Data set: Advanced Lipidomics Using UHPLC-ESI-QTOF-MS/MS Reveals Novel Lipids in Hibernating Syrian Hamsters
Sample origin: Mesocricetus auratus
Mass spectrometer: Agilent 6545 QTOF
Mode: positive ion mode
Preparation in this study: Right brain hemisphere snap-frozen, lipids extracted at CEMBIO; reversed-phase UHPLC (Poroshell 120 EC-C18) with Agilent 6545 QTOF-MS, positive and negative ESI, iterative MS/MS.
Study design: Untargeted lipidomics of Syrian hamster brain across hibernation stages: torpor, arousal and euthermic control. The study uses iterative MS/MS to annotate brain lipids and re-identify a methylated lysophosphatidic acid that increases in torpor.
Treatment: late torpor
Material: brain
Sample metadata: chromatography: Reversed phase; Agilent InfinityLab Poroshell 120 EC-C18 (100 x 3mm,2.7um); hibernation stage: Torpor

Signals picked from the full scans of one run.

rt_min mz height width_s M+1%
16.93 975.906 9.9e2 25 -
16.98 285.335 1.1e3 344 -
16.98 185.169 1.0e3 205 -
16.98 452.993 9.3e2 325 -
17.00 327.202 1.7e3 419 -
17.00 575.028 1.0e3 311 -
17.02 227.215 9.2e2 52 -
17.05 660.990 1.2e3 340 -
17.08 166.159 9.4e2 60 -
17.08 167.964 8.0e2 62 -
17.10 389.397 1.1e3 346 -
17.12 226.989 1.4e3 9 -
17.12 463.317 1.2e3 354 -
17.12 450.341 9.6e2 330 -
17.12 374.328 8.7e2 20 -
17.17 157.170 2.3e3 400 -
17.27 226.990 1.3e3 34 -
17.28 963.906 2.2e3 26 74
17.28 393.007 9.4e2 51 -
17.30 922.876 1.1e3 25 66
17.32 479.405 1.1e3 365 -
17.40 371.163 2.0e3 347 -
17.42 169.134 1.0e3 332 -
17.43 588.985 1.1e3 274 -
17.43 271.973 9.1e2 82 -
17.48 477.368 8.6e2 277 -
17.52 477.311 8.9e2 120 -
17.53 326.378 4.3e3 423 -
17.53 198.185 4.1e3 387 -
17.53 392.990 1.1e3 227 -
17.53 386.381 8.6e2 336 -
17.57 230.248 1.2e3 357 -
17.58 465.388 9.1e2 31 -
17.62 273.184 7.4e2 26 -
17.63 923.012 4.8e3 279 -
17.68 157.140 1.4e3 361 -
17.72 154.141 8.8e2 30 -
17.75 323.043 7.9e2 271 -
17.77 506.390 1.6e3 354 -
17.78 427.388 9.1e2 48 -
17.80 169.170 1.6e3 111 -
17.80 296.295 8.7e2 265 -
17.87 977.922 1.7e3 15 67
17.90 400.343 7.8e2 8 -
17.92 578.987 1.3e3 326 -
17.92 377.014 9.9e2 324 -
17.93 405.010 1.8e3 311 -
17.93 325.228 9.8e2 98 -
17.95 269.035 3.0e3 350 -
17.95 546.997 2.8e3 322 16
17.95 323.007 1.8e3 335 -
17.95 768.986 1.3e3 302 -
17.95 686.982 1.2e3 327 -
17.95 629.000 1.0e3 328 -
17.95 184.980 9.5e2 10 -
17.95 365.105 8.3e2 27 -
17.95 129.108 7.5e2 15 -
17.97 186.995 3.2e3 362 -
17.97 531.002 3.2e3 27 -
17.97 448.999 3.0e3 273 -
17.97 433.005 3.0e3 5 -
17.97 284.993 2.3e3 344 -
17.97 654.993 2.2e3 7 -
17.97 351.001 2.0e3 16 -
17.97 572.990 2.0e3 6 -
17.97 515.008 1.9e3 6 -
17.97 670.988 1.9e3 67 -
17.97 556.997 1.8e3 5 -
17.97 752.991 1.6e3 8 -
17.97 736.996 1.3e3 5 -
17.97 638.999 1.2e3 7 -
17.97 313.024 1.2e3 132 -
17.97 226.989 1.1e3 6 -
17.98 228.983 2.5e3 283 -
17.98 104.107 1.9e3 10 -
17.98 392.990 1.6e3 7 -
17.98 474.992 9.3e2 8 -
18.00 188.968 1.8e3 4 -
18.00 242.976 1.5e3 5 -
18.00 352.975 1.4e3 4 -
18.02 103.956 2.1e3 8 -
18.02 846.621 2.1e3 5 35
18.02 872.637 8.4e2 6 -
18.02 328.927 7.7e2 8 -
18.02 324.980 7.6e2 7 -
18.03 818.590 3.1e3 7 48
18.03 844.606 2.4e3 6 57
18.03 248.897 1.9e3 7 -
18.03 306.853 1.4e3 4 -
18.03 105.954 9.0e2 10 -
18.03 395.411 9.0e2 4 -
18.03 790.560 9.0e2 7 57
18.03 330.900 8.7e2 6 -
18.03 146.165 8.3e2 8 -
18.03 367.336 8.0e2 4 -
18.05 106.905 3.8e3 7 -
18.05 215.223 2.1e3 5 -
18.05 206.910 1.4e3 9 -
18.05 203.223 1.3e3 5 -
18.05 129.139 8.7e2 6 -
18.05 147.931 7.4e2 9 -
18.05 149.931 7.4e2 6 -
18.07 108.904 3.7e3 8 -
18.08 227.223 1.4e3 11 -
18.08 157.108 8.7e2 9 -
18.10 760.584 8.9e2 18 57
18.25 184.073 2.3e3 27 -
18.35 155.974 9.4e2 7 -
